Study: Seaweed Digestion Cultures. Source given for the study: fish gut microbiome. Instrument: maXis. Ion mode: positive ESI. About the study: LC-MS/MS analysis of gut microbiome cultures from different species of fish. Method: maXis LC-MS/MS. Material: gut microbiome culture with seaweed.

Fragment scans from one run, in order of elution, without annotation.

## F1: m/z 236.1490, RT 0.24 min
mz[75.0436] = 5
mz[80.9481] = 9
mz[99.9803] = 7
mz[100.1128] = 18
mz[112.8944] = 8
mz[117.9891] = 7
mz[144.1018] = 13
mz[174.9294] = 7
mz[180.8936] = 7
mz[236.1494] = 100

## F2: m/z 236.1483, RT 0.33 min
mz[100.1118] = 9
mz[110.9749] = 8
mz[113.0082] = 16
mz[117.0388] = 5
mz[119.0011] = 15
mz[124.9928] = 8
mz[129.0284] = 5
mz[131.0184] = 10
mz[135.0039] = 7
mz[137.0127] = 11
mz[141.0046] = 6
mz[142.0086] = 10
mz[143.0181] = 6
mz[144.0989] = 26
mz[146.9949] = 10
mz[153.0125] = 6
mz[154.0389] = 6
mz[156.9799] = 14
mz[158.0214] = 5
mz[158.9961] = 6
mz[160.0148] = 6
mz[163.0146] = 6
mz[170.0027] = 5
mz[170.9917] = 7
mz[189.0053] = 17
mz[191.0235] = 8
mz[196.9454] = 6
mz[198.9993] = 8
mz[205.0011] = 6
mz[214.9620] = 6
mz[232.9459] = 6
mz[236.1477] = 100

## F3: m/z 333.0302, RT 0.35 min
mz[99.0290] = 18
mz[113.0086] = 39
mz[117.0394] = 19
mz[127.0240] = 53
mz[131.0173] = 27
mz[135.0504] = 18
mz[139.0239] = 20
mz[141.0049] = 32
mz[145.0343] = 76
mz[153.0395] = 50
mz[157.0333] = 45
mz[159.0127] = 39
mz[163.0449] = 31
mz[167.0164] = 19
mz[169.0077] = 18
mz[171.0141] = 20
mz[171.0507] = 65
mz[175.0462] = 19
mz[177.0236] = 41
mz[181.0337] = 88
mz[182.0373] = 20
mz[185.0287] = 24
mz[189.0245] = 27
mz[189.0608] = 35
mz[195.0336] = 18
mz[199.0450] = 100
mz[200.0464] = 21
mz[201.0217] = 37
mz[209.0296] = 62
mz[215.0167] = 18
mz[217.0562] = 49
mz[219.0343] = 19
mz[227.0395] = 90
mz[245.0491] = 34
mz[253.0174] = 29
mz[271.0297] = 43

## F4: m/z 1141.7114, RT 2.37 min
mz[85.0284] = 6
mz[91.0369] = 3
mz[97.0266] = 3
mz[127.0378] = 9
mz[145.0489] = 39
mz[146.0515] = 2
mz[163.0597] = 58
mz[165.0611] = 2
mz[271.0800] = 2
mz[289.0907] = 5
mz[325.1128] = 100
mz[326.1163] = 16
mz[327.1129] = 5
mz[451.1353] = 4
mz[487.1656] = 16
mz[488.1689] = 3
mz[649.2164] = 8
mz[650.2267] = 3
mz[811.2687] = 3

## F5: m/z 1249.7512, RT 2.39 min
mz[85.0285] = 6
mz[115.0403] = 2
mz[127.0391] = 8
mz[145.0490] = 35
mz[163.0594] = 47
mz[164.0588] = 2
mz[289.0954] = 7
mz[325.1121] = 100
mz[326.1140] = 20
mz[327.1246] = 3
mz[487.1673] = 20
mz[488.1671] = 5
mz[649.2188] = 11
mz[650.2248] = 4
mz[651.2293] = 2
mz[811.2681] = 4
mz[812.2827] = 2
mz[973.3417] = 2

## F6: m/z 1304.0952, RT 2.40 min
mz[85.0288] = 5
mz[127.0389] = 5
mz[145.0497] = 24
mz[146.0535] = 1
mz[163.0596] = 31
mz[164.0629] = 4
mz[165.0615] = 2
mz[289.0925] = 6
mz[325.1119] = 100
mz[326.1180] = 14
mz[327.1165] = 3
mz[451.1424] = 2
mz[487.1641] = 21
mz[488.1722] = 5
mz[649.2167] = 12
mz[650.2335] = 3
mz[651.2277] = 1
mz[811.2654] = 4
mz[973.3514] = 1
mz[974.3400] = 1

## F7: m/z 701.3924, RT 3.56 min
mz[644.0048] = 8
mz[701.3931] = 100

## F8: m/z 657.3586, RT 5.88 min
mz[123.0407] = 6
mz[137.0600] = 4
mz[211.0920] = 4
mz[323.1490] = 3
mz[370.7086] = 4
mz[471.3475] = 3
mz[499.1857] = 3
mz[515.3515] = 6
mz[577.3922] = 43
mz[578.3915] = 15
mz[639.3414] = 7
mz[640.3442] = 5
mz[657.3598] = 100

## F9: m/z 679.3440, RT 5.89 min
mz[125.0011] = 9
mz[197.0788] = 6
mz[256.8217] = 5
mz[258.8212] = 6
mz[411.1610] = 6
mz[437.1985] = 5
mz[577.3948] = 24
mz[578.4111] = 7
mz[579.3973] = 5
mz[679.3400] = 100

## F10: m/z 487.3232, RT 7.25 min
mz[80.9483] = 18
mz[82.9447] = 3
mz[138.9080] = 4
mz[196.8642] = 5
mz[211.0930] = 4
mz[254.8249] = 5
mz[487.3255] = 100

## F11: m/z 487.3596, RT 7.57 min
mz[80.9474] = 3
mz[138.9046] = 1
mz[196.8659] = 1
mz[197.0794] = 2
mz[198.8614] = 2
mz[209.0824] = 1
mz[254.8263] = 2
mz[263.0456] = 11
mz[264.0507] = 2
mz[319.1101] = 19
mz[320.1120] = 3
mz[375.1700] = 27
mz[376.1736] = 4
mz[431.2331] = 4
mz[487.3588] = 100

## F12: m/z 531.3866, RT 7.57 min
mz[179.0695] = 2
mz[200.9523] = 2
mz[206.8918] = 2
mz[267.1215] = 3
mz[319.1098] = 2
mz[375.1713] = 2
mz[531.3878] = 100

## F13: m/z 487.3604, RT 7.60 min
mz[80.9483] = 3
mz[82.9457] = 3
mz[121.0615] = 2
mz[138.9039] = 6
mz[140.9036] = 3
mz[196.8650] = 3
mz[237.1089] = 4
mz[254.8228] = 5
mz[256.8239] = 3
mz[263.0457] = 12
mz[319.1089] = 16
mz[320.1174] = 3
mz[375.1713] = 24
mz[376.1772] = 4
mz[487.3600] = 100

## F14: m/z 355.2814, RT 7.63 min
mz[99.0601] = 10
mz[113.0780] = 5
mz[115.0573] = 4
mz[147.0857] = 4
mz[209.0783] = 4
mz[353.3544] = 6
mz[355.2812] = 100

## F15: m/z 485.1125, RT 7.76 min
mz[80.9478] = 10
mz[123.0434] = 7
mz[125.0944] = 5
mz[137.0546] = 4
mz[137.0934] = 4
mz[138.9042] = 7
mz[195.1021] = 6
mz[196.8654] = 12
mz[197.0746] = 6
mz[209.0796] = 5
mz[237.1067] = 7
mz[256.8181] = 7
mz[265.0998] = 6
mz[349.1942] = 5
mz[485.1135] = 100

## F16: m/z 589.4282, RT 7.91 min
mz[123.0404] = 7
mz[138.9065] = 4
mz[181.0777] = 5
mz[253.1008] = 4
mz[256.8181] = 5
mz[369.1839] = 4
mz[589.4272] = 100

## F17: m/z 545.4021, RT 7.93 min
mz[80.9469] = 3
mz[122.0715] = 3
mz[123.0792] = 3
mz[138.9058] = 5
mz[196.8635] = 8
mz[198.8635] = 5
mz[254.8256] = 5
mz[256.8174] = 6
mz[545.4030] = 100

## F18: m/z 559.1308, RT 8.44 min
mz[80.9474] = 3
mz[90.9797] = 2
mz[123.0388] = 3
mz[163.0703] = 2
mz[181.0837] = 2
mz[193.0856] = 2
mz[196.8656] = 2
mz[225.0657] = 2
mz[239.0901] = 2
mz[256.8229] = 2
mz[271.1163] = 2
mz[357.0706] = 2
mz[559.1299] = 100

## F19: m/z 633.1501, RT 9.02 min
mz[80.9484] = 1
mz[123.0423] = 2
mz[137.0563] = 1
mz[138.0607] = 1
mz[158.9645] = 1
mz[175.0348] = 1
mz[179.0713] = 1
mz[181.0809] = 1
mz[193.0831] = 1
mz[195.0995] = 2
mz[197.0770] = 2
mz[209.0766] = 1
mz[221.1115] = 1
mz[223.0637] = 1
mz[237.1047] = 2
mz[252.1277] = 1
mz[283.1209] = 1
mz[299.0653] = 1
mz[301.0662] = 1
mz[347.2547] = 1
mz[355.0651] = 1
mz[357.0684] = 4
mz[365.1666] = 1
mz[490.4112] = 1
mz[492.3678] = 1
mz[631.3334] = 1
mz[631.4759] = 2
mz[633.1500] = 100

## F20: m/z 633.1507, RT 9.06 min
mz[82.9452] = 5
mz[123.0407] = 18
mz[137.0590] = 12
mz[181.0829] = 6
mz[184.8899] = 8
mz[191.0625] = 7
mz[193.0808] = 6
mz[195.0988] = 11
mz[196.1061] = 5
mz[196.8655] = 6
mz[197.0787] = 16
mz[209.0748] = 9
mz[211.0944] = 6
mz[221.1165] = 5
mz[223.0889] = 6
mz[231.1006] = 6
mz[242.8454] = 8
mz[251.1328] = 6
mz[256.8179] = 17
mz[277.1019] = 5
mz[277.1769] = 5
mz[279.1557] = 7
mz[349.1637] = 6
mz[369.1868] = 8
mz[631.4711] = 7
mz[633.1514] = 100

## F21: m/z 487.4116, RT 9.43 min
mz[80.9468] = 5
mz[83.0604] = 4
mz[123.0414] = 11
mz[137.0570] = 4
mz[138.9056] = 4
mz[140.9024] = 4
mz[158.9620] = 3
mz[179.0668] = 4
mz[181.0832] = 2
mz[184.8882] = 7
mz[185.8869] = 2
mz[193.0843] = 3
mz[197.0788] = 6
mz[209.0794] = 7
mz[211.0915] = 3
mz[223.0924] = 3
mz[237.1153] = 4
mz[242.8438] = 2
mz[244.8436] = 2
mz[255.1203] = 4
mz[265.1013] = 2
mz[271.1148] = 2
mz[285.1319] = 2
mz[295.1577] = 3
mz[297.1267] = 4
mz[484.2811] = 2
mz[485.2665] = 3
mz[485.3925] = 5
mz[487.4105] = 100

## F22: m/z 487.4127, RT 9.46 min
mz[80.9475] = 14
mz[82.9458] = 7
mz[123.0412] = 20
mz[138.9042] = 5
mz[158.9615] = 5
mz[165.0514] = 11
mz[184.8878] = 9
mz[193.0826] = 8
mz[195.1006] = 8
mz[198.8611] = 8
mz[209.0747] = 9
mz[209.1107] = 5
mz[235.1283] = 8
mz[237.1077] = 7
mz[237.1481] = 6
mz[239.0876] = 7
mz[242.8479] = 12
mz[256.8212] = 5
mz[283.1154] = 5
mz[295.1572] = 5
mz[319.1401] = 10
mz[375.2156] = 14
mz[431.2715] = 8
mz[485.3925] = 14
mz[487.4096] = 100

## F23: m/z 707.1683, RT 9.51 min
mz[80.9470] = 1
mz[82.9452] = 1
mz[123.0434] = 2
mz[163.0740] = 1
mz[179.0687] = 1
mz[181.0792] = 2
mz[193.0817] = 2
mz[195.0980] = 1
mz[197.0804] = 1
mz[206.8920] = 1
mz[209.0761] = 2
mz[211.0941] = 1
mz[216.9213] = 1
mz[221.1132] = 1
mz[223.0883] = 1
mz[224.1014] = 1
mz[235.1299] = 1
mz[237.1133] = 1
mz[242.8466] = 1
mz[256.8179] = 1
mz[258.8199] = 1
mz[267.1260] = 1
mz[271.1133] = 1
mz[283.1103] = 1
mz[285.1321] = 1
mz[293.1348] = 1
mz[295.1499] = 1
mz[307.1515] = 1
mz[309.1697] = 1
mz[355.0752] = 1
mz[357.0727] = 2
mz[367.1753] = 1
mz[395.1690] = 1
mz[705.4801] = 1
mz[705.5292] = 1
mz[707.1678] = 100

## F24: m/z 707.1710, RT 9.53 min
mz[123.0413] = 7
mz[137.0571] = 3
mz[138.9063] = 4
mz[179.0684] = 3
mz[179.1042] = 4
mz[181.0842] = 4
mz[190.9233] = 3
mz[193.0837] = 5
mz[195.1002] = 5
mz[197.0773] = 4
mz[198.8679] = 4
mz[207.0951] = 4
mz[209.0812] = 4
mz[221.1156] = 5
mz[237.1081] = 8
mz[237.1446] = 4
mz[242.8454] = 4
mz[251.1246] = 6
mz[256.8167] = 3
mz[261.0359] = 3
mz[269.1421] = 3
mz[270.1438] = 3
mz[271.1129] = 4
mz[275.1209] = 4
mz[279.1233] = 3
mz[293.1324] = 3
mz[295.1475] = 3
mz[351.1750] = 3
mz[357.0629] = 3
mz[375.1816] = 3
mz[379.1776] = 3
mz[405.3294] = 3
mz[704.4142] = 3
mz[705.3914] = 3
mz[705.5512] = 3
mz[707.1683] = 100

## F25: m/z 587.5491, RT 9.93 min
mz[80.9477] = 5
mz[123.0407] = 13
mz[137.0592] = 6
mz[162.9977] = 3
mz[163.0713] = 3
mz[165.0869] = 3
mz[179.0658] = 3
mz[181.0803] = 9
mz[193.0810] = 6
mz[195.0961] = 3
mz[197.0773] = 7
mz[206.8931] = 4
mz[207.0993] = 4
mz[209.0760] = 7
mz[216.9195] = 3
mz[221.1124] = 3
mz[235.1298] = 3
mz[237.1085] = 8
mz[237.1437] = 3
mz[251.1265] = 4
mz[253.1014] = 3
mz[253.1358] = 3
mz[265.1062] = 4
mz[265.1384] = 3
mz[267.1178] = 2
mz[283.1151] = 5
mz[295.1136] = 3
mz[295.1533] = 3
mz[345.1506] = 4
mz[375.3226] = 5
mz[515.4437] = 4
mz[516.4551] = 2
mz[529.4536] = 8
mz[585.2812] = 3
mz[585.4792] = 17
mz[587.5471] = 100

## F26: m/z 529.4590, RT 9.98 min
mz[121.0624] = 1
mz[121.1028] = 1
mz[123.0417] = 6
mz[124.0450] = 2
mz[125.0210] = 2
mz[137.0572] = 4
mz[151.0738] = 2
mz[164.0821] = 2
mz[175.0347] = 1
mz[179.0689] = 2
mz[181.0821] = 4
mz[191.0684] = 1
mz[193.0826] = 4
mz[195.0981] = 1
mz[197.0796] = 2
mz[209.0790] = 6
mz[216.9207] = 2
mz[221.0750] = 1
mz[221.1128] = 2
mz[223.0941] = 2
mz[237.1093] = 2
mz[239.0890] = 1
mz[251.1285] = 2
mz[253.1044] = 1
mz[265.1365] = 2
mz[267.1191] = 3
mz[277.1386] = 1
mz[279.1216] = 1
mz[325.1268] = 1
mz[325.1609] = 1
mz[351.1732] = 2
mz[369.1797] = 1
mz[417.3695] = 1
mz[527.2421] = 3
mz[527.4442] = 13
mz[529.4581] = 100

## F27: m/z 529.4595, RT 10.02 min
mz[80.9506] = 6
mz[123.0422] = 30
mz[137.0561] = 10
mz[138.9055] = 5
mz[155.0654] = 8
mz[164.0797] = 6
mz[177.0891] = 12
mz[179.0663] = 8
mz[179.1021] = 5
mz[181.0827] = 8
mz[191.0675] = 6
mz[193.0816] = 11
mz[193.1157] = 6
mz[195.0970] = 6
mz[196.8640] = 6
mz[197.0768] = 7
mz[209.0777] = 18
mz[211.0972] = 9
mz[223.0932] = 19
mz[235.1294] = 7
mz[237.1078] = 12
mz[239.0877] = 5
mz[249.1078] = 8
mz[251.1250] = 8
mz[253.1399] = 5
mz[267.1141] = 5
mz[283.1165] = 7
mz[291.1518] = 6
mz[293.1335] = 4
mz[296.1579] = 5
mz[311.1487] = 5
mz[355.1258] = 5
mz[473.3804] = 6
mz[527.3126] = 7
mz[527.4468] = 25
mz[529.4568] = 100

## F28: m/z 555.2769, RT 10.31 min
mz[80.9477] = 19
mz[123.0411] = 100
mz[137.0572] = 48
mz[163.0727] = 15
mz[177.0841] = 23
mz[179.0687] = 48
mz[179.1019] = 15
mz[181.0831] = 46
mz[191.0661] = 19
mz[193.0834] = 44
mz[195.0995] = 49
mz[197.0760] = 44
mz[209.0776] = 38
mz[221.1171] = 32
mz[223.0927] = 24
mz[235.1278] = 22
mz[237.1080] = 74
mz[239.0876] = 17
mz[251.0908] = 18
mz[251.1247] = 36
mz[253.1024] = 30
mz[267.1198] = 30
mz[277.1445] = 21
mz[283.1171] = 19
mz[293.1391] = 22
mz[295.1157] = 30
mz[295.1523] = 23
mz[311.1453] = 29
mz[323.1453] = 27
mz[325.1567] = 26
mz[339.1428] = 19
mz[351.1435] = 17
mz[365.1941] = 19
mz[495.2495] = 17
mz[553.2816] = 60
mz[553.4511] = 16

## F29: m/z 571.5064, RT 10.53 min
mz[80.9483] = 3
mz[121.0607] = 2
mz[123.0414] = 7
mz[124.0474] = 2
mz[137.0577] = 7
mz[138.0618] = 2
mz[163.0726] = 2
mz[179.0670] = 3
mz[181.0844] = 5
mz[183.0612] = 2
mz[193.0842] = 3
mz[195.0981] = 5
mz[197.0784] = 8
mz[209.0782] = 5
mz[211.0917] = 2
mz[216.9221] = 2
mz[221.1118] = 2
mz[223.0915] = 3
mz[235.1295] = 3
mz[237.1091] = 7
mz[239.0902] = 2
mz[251.0903] = 2
mz[251.1264] = 2
mz[253.1028] = 3
mz[253.1383] = 2
mz[267.1175] = 3
mz[271.1161] = 2
mz[293.1357] = 3
mz[295.1505] = 3
mz[311.1456] = 3
mz[323.1470] = 3
mz[367.1753] = 2
mz[441.2024] = 2
mz[569.3007] = 6
mz[569.4905] = 3
mz[571.5053] = 100

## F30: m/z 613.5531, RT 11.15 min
mz[121.0621] = 4
mz[123.0406] = 16
mz[125.0205] = 5
mz[137.0565] = 8
mz[158.9648] = 5
mz[164.0818] = 4
mz[179.0672] = 6
mz[181.0826] = 13
mz[193.0838] = 7
mz[195.0990] = 6
mz[197.0799] = 8
mz[209.0763] = 5
mz[216.9221] = 23
mz[218.9198] = 4
mz[223.0923] = 4
mz[226.9515] = 6
mz[237.1107] = 11
mz[251.1231] = 8
mz[252.1279] = 4
mz[253.1024] = 9
mz[265.1060] = 4
mz[267.1176] = 4
mz[279.1175] = 5
mz[279.1507] = 4
mz[293.1368] = 4
mz[295.1499] = 7
mz[297.1302] = 4
mz[311.1471] = 8
mz[323.1459] = 7
mz[325.1578] = 5
mz[339.1418] = 4
mz[341.1393] = 4
mz[610.3455] = 6
mz[611.3311] = 7
mz[611.5304] = 4
mz[613.5515] = 100
